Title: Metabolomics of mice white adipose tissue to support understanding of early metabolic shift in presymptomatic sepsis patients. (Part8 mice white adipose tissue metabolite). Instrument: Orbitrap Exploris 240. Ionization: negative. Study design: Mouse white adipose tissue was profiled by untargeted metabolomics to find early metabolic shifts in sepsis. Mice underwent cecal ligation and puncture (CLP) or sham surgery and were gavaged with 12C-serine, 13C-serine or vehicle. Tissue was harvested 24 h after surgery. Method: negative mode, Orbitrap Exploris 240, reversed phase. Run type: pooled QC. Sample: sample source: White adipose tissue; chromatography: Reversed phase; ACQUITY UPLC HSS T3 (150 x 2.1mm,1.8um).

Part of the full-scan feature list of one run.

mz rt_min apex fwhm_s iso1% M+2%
678.797 9.74 4.0e4 7 - -
214.880 9.74 4.0e4 32 - -
606.221 9.75 4.4e4 3 - -
659.750 9.75 4.2e4 9 - -
289.895 9.78 4.9e4 205 - -
756.740 9.78 3.4e4 17 - -
463.890 9.78 3.3e4 5 - -
507.876 9.78 3.2e4 19 - -
134.988 9.79 3.6e4 7 - -
141.868 9.79 3.6e4 6 - -
223.901 9.80 1.3e5 21 - -
251.915 9.80 3.9e4 3 - -
330.899 9.80 3.3e4 21 - -
673.742 9.81 3.9e4 17 - -
348.839 9.81 3.6e4 20 - -
860.679 9.81 3.2e4 12 - -
224.909 9.82 4.4e4 49 - -
256.921 9.82 3.1e4 12 - -
102.934 9.83 8.4e4 5 - -
339.807 9.83 5.1e4 185 - -
474.193 9.84 3.8e4 31 - -
624.708 9.84 3.8e4 15 - -
793.691 9.84 3.5e4 7 - -
355.850 9.85 3.4e4 7 - -
624.755 9.86 4.7e4 62 - -
284.878 9.86 4.0e4 16 - -
305.860 9.86 3.3e4 10 - -
257.919 9.88 4.9e4 73 - -
790.694 9.88 4.1e4 10 - -
541.824 9.88 3.9e4 72 - -
248.922 9.88 3.7e4 12 - -
306.859 9.88 3.5e4 5 - -
690.749 9.88 3.2e4 29 - -
147.942 9.88 3.1e4 12 - -
462.878 9.89 1.0e5 45 - -
617.767 9.89 4.3e4 30 - -
468.816 9.89 3.8e4 16 - -
89.941 9.89 3.7e4 42 - -
262.858 9.89 3.7e4 22 - -
203.074 9.89 3.4e4 10 - -
738.767 9.90 4.8e4 74 - -
141.936 9.90 3.3e4 12 - -
192.890 9.90 3.2e4 10 - -
309.174 9.90 3.2e4 7 - -
488.778 9.91 3.7e4 11 - -
333.864 9.91 3.3e4 6 - -
292.883 9.91 3.2e4 7 - -
218.868 9.92 3.4e4 8 - -
517.779 9.93 3.9e4 35 - -
306.925 9.93 3.9e4 9 - -
535.807 9.93 3.5e4 18 - -
362.941 9.94 5.4e4 80 - -
654.806 9.94 4.3e4 24 - -
678.797 9.94 3.5e4 7 - -
102.934 9.95 7.9e4 7 - -
159.887 9.95 4.3e4 10 - -
162.933 9.96 3.3e4 23 - -
433.871 9.96 3.2e4 3 - -
451.808 9.97 3.4e4 15 - -
314.848 9.97 3.3e4 11 - -
233.890 9.97 3.3e4 16 - -
619.016 9.98 5.2e4 3 - -
293.179 9.98 4.2e4 21 - -
147.939 9.98 3.7e4 36 - -
344.864 9.98 3.4e4 18 - -
136.906 10.00 3.4e4 44 - -
173.876 10.00 3.3e4 4 - -
214.880 10.00 3.1e4 7 - -
325.907 10.01 4.1e4 30 - -
147.942 10.01 4.1e4 25 - -
218.952 10.01 3.7e4 20 - -
611.718 10.01 3.2e4 7 - -
241.914 10.02 5.7e4 7 - -
271.874 10.02 4.4e4 48 - -
147.947 10.02 4.1e4 3 - -
285.853 10.02 4.0e4 22 - -
124.891 10.02 4.0e4 53 - -
297.925 10.02 3.9e4 29 - -
171.947 10.02 3.9e4 16 - -
131.944 10.02 3.6e4 44 - -
582.881 10.02 3.3e4 19 - -
115.957 10.02 3.2e4 9 - -
260.902 10.02 3.2e4 12 - -
588.331 10.03 8.8e4 3 - -
452.923 10.03 3.8e4 38 - -
265.877 10.03 3.1e4 6 - -
153.900 10.04 1.4e5 87 - -
407.187 10.04 1.4e5 6 20 -
475.175 10.04 5.0e4 7 - -
424.178 10.04 4.6e4 9 - -
184.890 10.04 4.4e4 52 - -
553.118 10.04 3.9e4 10 - -
518.831 10.04 3.6e4 11 - -
689.094 10.04 3.4e4 7 - -
126.905 10.04 3.2e4 8 - -
341.076 10.05 7.4e4 3 - -
380.070 10.05 6.2e4 4 - -
464.803 10.05 4.4e4 140 - -
299.096 10.05 4.0e4 3 - -
318.069 10.05 3.8e4 3 - -
756.741 10.05 3.7e4 29 - -
119.033 10.05 3.6e4 6 - -
327.906 10.05 3.4e4 11 - -
204.897 10.05 3.1e4 5 - -
102.934 10.06 7.7e4 5 - -
390.098 10.06 6.5e4 3 - -
463.890 10.06 3.9e4 12 - -
141.936 10.06 3.7e4 12 - -
539.825 10.06 3.5e4 5 - -
219.951 10.07 1.0e5 26 - -
622.707 10.08 6.1e4 110 - -
248.922 10.08 4.2e4 19 - -
146.884 10.08 3.6e4 7 - -
189.940 10.08 3.4e4 34 - -
477.778 10.08 3.3e4 7 - -
748.723 10.08 3.3e4 10 - -
83.931 10.11 5.3e4 33 - -
355.849 10.11 3.5e4 14 - -
259.872 10.11 3.4e4 5 - -
511.828 10.12 5.9e4 14 - -
212.921 10.12 4.6e4 10 - -
182.902 10.12 3.5e4 38 - -
321.872 10.12 3.4e4 24 - -
522.776 10.13 4.0e4 7 - -
372.900 10.13 3.7e4 11 - -
256.867 10.13 3.1e4 18 - -
223.951 10.14 4.3e4 13 - -
594.838 10.14 3.7e4 7 - -
519.778 10.14 3.6e4 30 - -
305.870 10.15 4.3e4 82 - -
474.193 10.16 4.9e4 53 - -
617.768 10.16 4.5e4 65 - -
384.874 10.16 3.7e4 11 - -
778.711 10.16 3.5e4 17 - -
535.807 10.16 3.5e4 12 - -
141.868 10.16 3.4e4 6 - -
223.902 10.17 1.1e5 18 - -
158.939 10.17 4.4e4 59 - -
233.890 10.17 4.2e4 53 - -
318.872 10.17 3.6e4 6 - -
766.695 10.17 3.3e4 5 - -
678.797 10.17 3.3e4 5 - -
312.836 10.18 5.7e4 6 - -
187.889 10.18 4.5e4 74 - -
246.908 10.18 3.7e4 13 - -
541.824 10.18 3.3e4 12 - -
380.922 10.19 4.7e4 44 - -
544.818 10.19 4.3e4 23 - -
218.952 10.19 3.3e4 14 - -
208.977 10.20 4.4e4 7 - -
624.707 10.20 3.5e4 3 - -
363.882 10.20 3.3e4 13 - -
403.849 10.22 3.3e4 18 - -
102.934 10.23 9.3e4 15 - -
489.826 10.23 4.4e4 37 - -
178.904 10.24 4.9e4 22 - -
219.951 10.25 8.9e4 10 - -
175.962 10.25 6.4e4 15 - -
216.870 10.25 4.2e4 66 - -
330.899 10.25 3.3e4 35 - -
241.914 10.26 7.4e4 5 - -
464.163 10.26 4.0e4 47 - -
357.922 10.26 4.0e4 42 - -
174.952 10.26 4.0e4 82 - -
201.867 10.26 4.0e4 12 - -
136.906 10.26 3.8e4 124 - -
365.884 10.26 3.3e4 13 - -
200.859 10.27 8.6e4 3 - -
209.919 10.27 5.6e4 14 - -
165.894 10.27 5.4e4 3 - -
173.876 10.27 4.1e4 18 - -
327.906 10.27 3.5e4 17 - -
690.750 10.27 3.5e4 16 - -
444.879 10.27 3.5e4 4 - -
159.887 10.28 3.3e4 17 - -
481.793 10.28 3.2e4 5 - -
221.842 10.28 3.2e4 11 - -
349.867 10.29 6.5e4 16 - -
270.971 10.29 5.0e4 20 - -
434.153 10.29 4.5e4 7 - -
594.838 10.29 3.7e4 12 - -
673.742 10.29 3.5e4 5 - -
790.696 10.29 3.3e4 24 - -
444.181 10.30 4.2e4 4 - -
347.841 10.30 4.0e4 4 - -
318.798 10.30 3.6e4 26 - -
276.896 10.30 3.3e4 9 - -
299.259 10.31 4.3e4 5 - -
355.849 10.34 4.4e4 11 - -
101.981 10.34 3.7e4 6 - -
678.796 10.34 3.3e4 10 - -
126.905 10.34 3.2e4 15 - -
450.843 10.34 3.1e4 8 - -
102.934 10.36 9.5e4 3 - -
579.812 10.36 3.2e4 13 - -
598.854 10.37 5.2e4 90 - -
744.784 10.37 4.3e4 11 - -
206.855 10.37 4.2e4 39 - -
538.826 10.37 3.2e4 7 - -
142.929 10.37 3.2e4 7 - -
219.950 10.39 1.0e5 5 - -
417.848 10.39 4.0e4 5 - -
519.778 10.39 4.0e4 38 - -
538.802 10.39 3.5e4 29 - -
181.908 10.40 3.5e4 27 - -
507.876 10.40 3.3e4 30 - -
102.933 10.41 6.9e4 3 - -
611.718 10.41 3.5e4 11 - -
452.923 10.41 3.5e4 4 - -
166.994 10.41 3.5e4 17 - -
343.893 10.41 3.4e4 27 - -
83.931 10.42 5.1e4 15 - -
127.942 10.42 4.9e4 38 - -
338.874 10.42 4.7e4 122 - -
171.947 10.42 4.3e4 20 - -
222.841 10.42 3.5e4 9 - -
248.922 10.42 3.4e4 11 - -
223.901 10.44 1.2e5 27 - -
202.929 10.44 4.0e4 39 - -
302.874 10.44 3.8e4 38 - -
284.878 10.44 3.4e4 13 - -
102.934 10.45 8.2e4 3 - -
384.874 10.45 4.4e4 9 - -
488.808 10.45 3.8e4 8 - -
261.881 10.45 3.3e4 7 - -
308.864 10.46 4.7e4 15 - -
518.831 10.46 4.6e4 127 - -
219.951 10.48 9.8e4 10 - -
141.936 10.48 3.4e4 16 - -
171.886 10.49 5.3e4 41 - -
191.946 10.49 3.4e4 28 - -
477.779 10.49 3.3e4 4 - -
410.812 10.50 5.2e4 45 - -
398.887 10.50 3.9e4 70 - -
221.843 10.50 3.8e4 6 - -
305.910 10.50 3.5e4 22 - -
778.711 10.51 3.9e4 41 - -
550.800 10.51 3.7e4 36 - -
178.904 10.52 3.5e4 7 - -
488.779 10.52 3.3e4 15 - -
539.826 10.55 3.8e4 11 - -
146.884 10.55 3.7e4 23 - -
176.949 10.55 3.5e4 49 - -
462.878 10.56 8.1e4 61 - -
515.823 10.56 5.2e4 51 - -
582.881 10.56 3.5e4 7 - -
147.942 10.56 3.3e4 9 - -
260.902 10.56 3.1e4 26 - -
394.818 10.57 4.7e4 9 - -
372.901 10.57 4.1e4 29 - -
256.867 10.59 3.9e4 12 - -
690.750 10.59 3.9e4 22 - -
204.974 10.59 3.3e4 11 - -
305.870 10.60 4.4e4 19 - -
117.000 10.60 3.4e4 29 - -
469.284 10.61 1.9e5 5 28 -
219.951 10.61 1.0e5 12 - -
678.796 10.61 3.9e4 5 - -
262.858 10.61 3.1e4 9 - -
517.779 10.62 3.5e4 41 - -
130.984 10.62 3.4e4 28 - -
278.890 10.63 4.7e4 265 - -
426.103 10.63 4.5e4 7 - -
428.100 10.63 3.3e4 3 - -
544.818 10.63 3.3e4 6 - -
146.884 10.63 3.2e4 7 - -
178.904 10.64 4.1e4 19 - -
610.810 10.65 6.1e4 54 - -
276.896 10.65 3.1e4 13 - -
576.862 10.67 4.7e4 44 - -
274.859 10.68 4.4e4 14 - -
133.904 10.68 3.8e4 70 - -
202.929 10.68 3.2e4 8 - -
609.811 10.68 3.1e4 9 - -
511.827 10.69 6.4e4 32 - -
417.849 10.69 3.6e4 19 - -
293.179 10.69 3.4e4 8 - -
244.884 10.69 3.2e4 14 - -
223.901 10.70 1.2e5 6 - -
131.944 10.70 3.7e4 7 - -
214.926 10.70 3.5e4 14 - -
246.908 10.70 3.4e4 10 - -
100.905 10.71 3.2e4 6 - -
513.311 10.72 1.2e5 5 - -
102.934 10.72 7.8e4 6 - -
793.691 10.72 4.9e4 88 - -
624.708 10.72 4.0e4 23 - -
149.004 10.72 3.7e4 32 - -
181.977 10.72 3.4e4 11 - -
284.878 10.73 3.3e4 8 - -
403.849 10.73 3.3e4 9 - -
294.880 10.74 3.5e4 20 - -
181.907 10.74 3.4e4 5 - -
212.921 10.75 6.6e4 53 - -
616.768 10.75 3.3e4 7 - -
312.836 10.76 5.3e4 13 - -
83.931 10.76 5.0e4 7 - -
541.824 10.76 4.2e4 69 - -
128.871 10.76 3.6e4 5 - -
165.894 10.76 3.5e4 10 - -
365.885 10.76 3.5e4 12 - -
550.800 10.76 3.5e4 14 - -
348.839 10.78 4.3e4 37 - -
325.907 10.78 4.1e4 57 - -
130.984 10.78 3.7e4 7 - -
166.994 10.78 3.6e4 16 - -
452.923 10.78 3.5e4 37 - -
219.951 10.79 1.1e5 11 - -
172.894 10.79 4.3e4 78 - -
256.921 10.79 3.6e4 8 - -
544.819 10.80 3.8e4 12 - -
602.766 10.80 3.1e4 5 - -
182.902 10.81 3.8e4 82 - -
159.887 10.81 3.4e4 31 - -
223.901 10.82 9.7e4 3 - -
321.211 10.82 7.6e4 5 - -
657.750 10.82 6.4e4 7 - -
340.203 10.82 4.9e4 36 - -
330.899 10.82 3.6e4 16 - -
148.939 10.82 3.4e4 16 - -
327.906 10.82 3.2e4 30 - -
127.942 10.83 4.5e4 22 - -
556.720 10.83 4.3e4 41 - -
557.337 10.84 6.9e4 5 - -
189.940 10.84 3.3e4 13 - -
468.816 10.85 4.2e4 62 - -
690.749 10.85 4.1e4 8 - -
672.780 10.86 4.8e4 60 - -
238.858 10.86 4.2e4 49 - -
102.933 10.88 7.6e4 9 - -
305.871 10.88 4.2e4 12 - -
271.874 10.88 4.0e4 30 - -
393.894 10.90 4.9e4 226 - -
147.942 10.90 3.7e4 18 - -
308.864 10.91 4.8e4 17 - -
209.919 10.91 4.8e4 21 - -
748.723 10.91 4.1e4 17 - -
117.000 10.91 3.1e4 16 - -
616.769 10.92 3.5e4 7 - -
398.887 10.92 3.4e4 3 - -
228.897 10.92 3.4e4 3 - -
450.842 10.92 3.3e4 13 - -
212.911 10.93 1.1e5 5 - -
201.867 10.93 4.4e4 3 - -
414.851 10.93 4.0e4 14 - -
256.867 10.93 3.3e4 16 - -
259.872 10.93 3.1e4 6 - -
200.859 10.94 8.9e4 5 - -
127.942 10.94 3.9e4 3 - -
601.363 10.95 4.8e4 5 - -
199.887 10.96 4.9e4 147 - -
318.798 10.96 4.2e4 38 - -
186.934 10.96 3.9e4 43 - -
403.850 10.96 3.4e4 9 - -
131.944 10.96 3.3e4 27 - -
738.767 10.97 5.4e4 88 - -
327.831 10.97 4.9e4 100 - -
365.884 10.97 4.2e4 11 - -
216.871 10.97 3.5e4 39 - -
666.765 10.97 3.4e4 5 - -
233.890 10.97 3.4e4 8 - -
157.863 10.98 3.3e4 10 - -
223.901 10.99 1.2e5 13 - -
102.934 10.99 8.0e4 7 - -
302.874 10.99 4.3e4 16 - -
260.902 10.99 3.5e4 13 - -
582.881 10.99 3.4e4 20 - -
274.960 11.01 4.2e4 121 - -
290.890 11.01 3.5e4 19 - -
451.808 11.01 3.4e4 20 - -
219.845 11.02 4.7e4 28 - -
519.779 11.02 4.4e4 27 - -
223.951 11.02 4.0e4 49 - -
324.908 11.02 3.7e4 61 - -
624.707 11.03 3.5e4 15 - -
463.890 11.03 3.3e4 12 - -
271.228 11.04 3.9e4 3 - -
418.846 11.04 3.7e4 10 - -
203.074 11.04 3.4e4 19 - -
175.962 11.05 5.0e4 18 - -
672.780 11.05 4.0e4 57 - -
146.884 11.06 4.0e4 20 - -
228.897 11.06 3.6e4 11 - -
566.347 11.07 1.1e5 5 - -
538.802 11.07 4.4e4 11 - -
417.849 11.07 3.3e4 16 - -
538.826 11.08 4.9e4 12 - -
238.858 11.08 4.0e4 22 - -
161.884 11.08 3.1e4 3 - -
474.781 11.09 4.6e4 56 - -
319.890 11.09 3.3e4 10 - -
141.936 11.09 3.3e4 12 - -
507.876 11.09 3.2e4 25 - -
266.897 11.09 3.1e4 9 - -
174.926 11.10 5.7e4 11 - -
201.867 11.10 5.7e4 7 - -
486.786 11.10 5.2e4 33 - -
342.854 11.10 4.7e4 107 - -
271.874 11.10 4.4e4 11 - -
114.949 11.10 4.1e4 9 - -
